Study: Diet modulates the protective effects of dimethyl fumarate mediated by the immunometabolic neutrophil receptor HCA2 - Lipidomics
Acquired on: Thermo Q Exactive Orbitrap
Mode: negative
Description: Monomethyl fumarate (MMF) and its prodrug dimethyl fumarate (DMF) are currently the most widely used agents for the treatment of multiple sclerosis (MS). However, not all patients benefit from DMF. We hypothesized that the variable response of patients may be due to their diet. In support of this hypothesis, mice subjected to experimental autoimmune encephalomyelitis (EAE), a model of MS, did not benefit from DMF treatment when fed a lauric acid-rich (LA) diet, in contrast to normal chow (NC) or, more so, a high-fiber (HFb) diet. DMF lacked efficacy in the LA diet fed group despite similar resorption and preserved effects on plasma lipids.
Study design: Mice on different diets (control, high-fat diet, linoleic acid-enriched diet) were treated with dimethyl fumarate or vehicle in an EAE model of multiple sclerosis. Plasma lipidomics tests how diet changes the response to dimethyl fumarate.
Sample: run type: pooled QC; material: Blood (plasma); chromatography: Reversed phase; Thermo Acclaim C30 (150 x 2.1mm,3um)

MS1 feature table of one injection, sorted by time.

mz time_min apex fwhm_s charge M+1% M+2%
321.207 1.95 4.7e4 13 - - -
445.211 1.95 3.9e4 9 - - -
350.126 1.98 8.2e4 10 - - -
457.333 1.98 6.7e4 14 - - -
333.135 1.98 6.3e4 10 - - -
377.162 1.98 5.3e4 10 - - -
553.284 1.98 4.4e4 7 - - -
323.106 1.98 4.1e4 10 - - -
710.980 2.00 6.8e4 38 - - -
297.153 2.03 5.6e5 11 1 18 4
377.270 2.03 3.4e5 10 1 26 -
485.069 2.07 2.0e5 12 1 24 10
309.207 2.07 7.4e4 21 - - -
357.228 2.12 4.0e4 11 - - -
297.207 2.12 3.9e4 23 - - -
610.316 2.15 1.3e5 11 1 29 -
550.295 2.15 7.1e4 10 1 34 -
389.270 2.15 5.4e4 13 - - -
586.315 2.18 8.1e5 13 1 35 8
526.294 2.18 4.1e5 13 1 29 -
483.312 2.18 1.2e5 11 - - -
309.174 2.21 8.1e5 11 1 18 -
315.254 2.21 2.2e5 13 - - -
536.299 2.21 9.2e4 20 1 36 -
501.300 2.21 6.1e4 8 - - -
643.289 2.24 1.5e5 11 1 31 -
269.088 2.24 1.5e5 23 - - -
285.207 2.24 8.2e4 18 - - -
569.273 2.24 6.2e4 11 - - -
606.342 2.24 5.7e4 8 - - -
761.507 2.26 9.1e4 14 1 56 -
277.217 2.26 8.1e4 12 - - -
498.263 2.26 7.4e4 8 - - -
311.222 2.31 2.4e5 10 1 13 -
580.287 2.31 2.4e5 10 - - -
979.601 2.31 1.4e5 6 - - -
687.276 2.31 1.4e5 10 - - -
630.303 2.31 1.2e5 8 - - -
648.274 2.31 9.3e4 9 - - -
1029.617 2.31 9.1e4 6 - - -
502.272 2.31 8.8e4 10 - - -
379.156 2.31 7.7e4 9 - - -
751.477 2.31 3.9e4 14 - - -
353.200 2.33 7.7e5 12 1 16 -
455.316 2.33 2.4e5 9 - - -
1005.616 2.33 9.9e4 9 - - -
339.199 2.38 1.2e5 9 - - -
680.318 2.42 5.9e5 8 - - -
429.300 2.42 3.5e5 12 - - -
606.302 2.42 3.1e5 9 - - -
602.301 2.42 1.7e5 8 - - -
1105.648 2.46 7.2e5 7 1 79 -
397.226 2.46 4.2e5 10 - - -
1082.649 2.51 8.3e5 11 - - -
578.300 2.51 5.5e5 16 - - -
450.262 2.51 4.9e5 8 - - -
441.252 2.51 3.1e5 10 - - -
1694.981 2.61 7.6e5 17 - - -
469.256 2.61 4.4e5 10 - - -
2214.298 2.63 6.7e5 14 - - -
2190.306 2.63 6.6e5 9 - - -
1382.657 2.63 6.3e5 12 - - -
844.515 2.63 4.8e5 10 - - -
554.301 2.68 6.6e5 11 - - -
1738.969 2.68 5.3e5 9 - - -
1220.640 2.72 5.2e5 9 - - -
863.327 2.72 4.4e5 25 - - -
492.309 2.84 4.2e5 10 - - -
1177.665 2.87 3.4e5 16 1 72 -
682.333 2.87 2.6e5 13 - - -
305.248 2.92 8.2e5 16 1 31 -
337.205 2.92 5.0e5 11 - - -
401.086 2.92 4.8e5 11 - - -
329.248 2.92 4.4e5 11 - - -
658.334 2.92 3.9e5 13 - - -
1154.668 2.92 3.8e5 11 - - -
676.304 2.92 3.5e5 20 - - -
1135.692 2.92 3.0e5 11 - - -
300.004 2.92 2.5e5 16 - - -
341.999 2.92 1.5e5 13 - - -
329.046 2.96 2.0e5 13 - - -
584.299 3.02 8.2e5 9 - - -
1171.637 3.02 7.2e5 29 - - -
502.293 3.02 4.3e5 21 - - -
1607.022 3.07 4.1e5 15 - - -
1079.685 3.11 8.3e5 9 - - -
481.256 3.11 7.8e5 9 - - -
516.331 3.11 7.4e5 12 - - -
2146.318 3.22 5.0e5 10 - - -
1112.694 3.22 3.6e5 25 - - -
556.317 3.27 6.1e5 13 - - -
1162.724 3.27 4.4e5 13 - - -
1224.670 3.33 5.6e5 10 - - -
702.320 3.43 4.9e5 15 - - -
1970.195 3.43 4.2e5 15 1 118 69
2058.249 3.43 3.6e5 12 - - -
2014.219 3.43 3.5e5 15 1 117 65
546.281 3.43 2.5e5 12 - - -
770.309 3.43 1.9e5 11 - - -
2102.271 3.43 1.8e5 11 1 149 -
1114.714 3.43 1.0e5 8 - - -
653.406 3.47 8.2e5 11 1 50 -
1882.145 3.47 6.2e5 14 1 86 53
1926.170 3.47 5.8e5 18 1 97 52
524.335 3.47 4.0e5 14 1 37 -
464.314 3.47 3.6e5 11 1 26 -
307.264 3.47 1.9e5 14 - - -
660.350 3.47 1.7e5 11 1 53 -
728.337 3.47 1.0e5 11 - - -
496.304 3.47 9.7e4 11 - - -
505.313 3.47 5.8e4 20 - - -
344.004 3.47 5.8e4 27 - - -
1838.120 3.52 6.3e5 20 1 79 53
1750.070 3.52 6.0e5 20 1 87 43
1794.097 3.52 6.0e5 17 1 105 52
701.427 3.52 3.1e5 11 1 44 -
691.398 3.52 2.4e5 11 - - -
745.453 3.52 1.5e5 11 - - -
366.984 3.52 4.2e4 24 - - -
1706.044 3.57 4.9e5 20 1 97 52
1662.020 3.57 4.4e5 17 1 86 41
594.339 3.57 1.1e5 11 - - -
662.327 3.57 5.3e4 11 - - -
391.285 3.57 4.0e4 14 - - -
562.315 3.57 3.9e4 14 - - -
436.283 3.62 6.5e5 14 1 26 -
1617.992 3.62 3.4e5 17 1 93 48
622.334 3.62 2.3e5 17 1 30 -
690.322 3.62 1.5e5 14 1 32 -
463.290 3.62 8.0e4 17 - - -
758.309 3.62 7.5e4 11 - - -
598.374 3.62 5.9e4 14 - - -
676.162 3.62 5.2e4 21 - - -
1229.332 3.66 3.5e5 19 1 76 38
1573.966 3.66 3.1e5 14 1 71 38
682.150 3.66 2.5e5 21 1 45 -
1529.940 3.66 2.1e5 17 1 64 40
494.289 3.66 1.7e5 11 1 28 -
413.306 3.66 1.4e5 11 - - -
1485.916 3.66 1.4e5 14 1 71 32
269.248 3.66 1.3e5 17 1 23 -
674.220 3.66 1.3e5 21 1 46 -
658.173 3.66 1.1e5 19 1 44 -
818.125 3.66 8.5e4 14 - - -
624.145 3.66 6.5e4 14 - - -
600.167 3.66 5.7e4 14 - - -
636.144 3.66 4.6e4 14 - - -
1289.388 3.66 4.3e4 14 - - -
692.133 3.66 3.8e4 11 - - -
632.173 3.66 3.8e4 17 - - -
602.163 3.71 6.9e5 21 1 41 7
750.138 3.71 1.7e5 19 1 46 -
674.185 3.71 1.4e5 21 1 53 -
466.294 3.71 1.3e5 13 1 28 -
1441.889 3.71 7.9e4 14 1 112 -
568.177 3.71 6.9e4 17 1 45 -
540.162 3.71 5.8e4 14 1 57 -
672.122 3.71 5.4e4 11 - - -
453.263 3.71 4.7e4 14 - - -
1398.866 3.71 4.6e4 17 - - -
1227.336 3.71 4.5e4 17 1 95 -
699.079 3.71 4.5e4 11 - - -
1245.328 3.71 3.7e4 11 - - -
557.108 3.76 4.4e5 10 1 30 -
580.362 3.76 4.1e5 13 1 32 -
485.069 3.76 3.9e5 10 - - -
520.341 3.76 2.9e5 13 - - -
667.309 3.76 2.3e5 11 1 39 -
462.299 3.76 2.3e5 11 - - -
735.297 3.76 1.1e5 14 - - -
271.228 3.76 1.0e5 11 - - -
524.299 3.76 8.1e4 11 - - -
648.351 3.76 4.9e4 11 - - -
540.366 3.76 4.2e4 11 - - -
680.057 3.80 4.6e5 10 1 43 33
696.453 3.80 2.4e5 10 1 41 -
489.278 3.80 2.1e5 13 - - -
390.268 3.80 1.7e5 16 - - -
520.305 3.80 7.7e4 11 - - -
697.358 3.80 7.5e4 10 - - -
1137.525 3.84 3.0e5 16 1 62 -
1887.035 3.84 2.6e5 22 - - -
694.430 3.84 2.5e5 11 1 41 -
293.176 3.84 2.2e5 29 - - -
535.400 3.84 2.1e5 10 1 35 -
618.378 3.84 1.9e5 13 1 48 -
558.356 3.84 1.9e5 11 1 27 -
424.286 3.84 1.9e5 10 - - -
489.306 3.84 1.4e5 13 - - -
405.190 3.84 1.4e5 26 - - -
634.409 3.84 1.2e5 11 - - -
533.332 3.84 1.2e5 7 - - -
295.264 3.84 1.1e5 13 - - -
1089.710 3.84 9.8e4 9 - - -
311.168 3.84 9.3e4 30 - - -
976.286 3.84 7.7e4 13 - - -
297.243 3.84 7.6e4 21 - - -
365.236 3.84 5.7e4 10 - - -
417.301 3.84 3.9e4 10 - - -
627.484 3.84 3.8e4 27 - - -
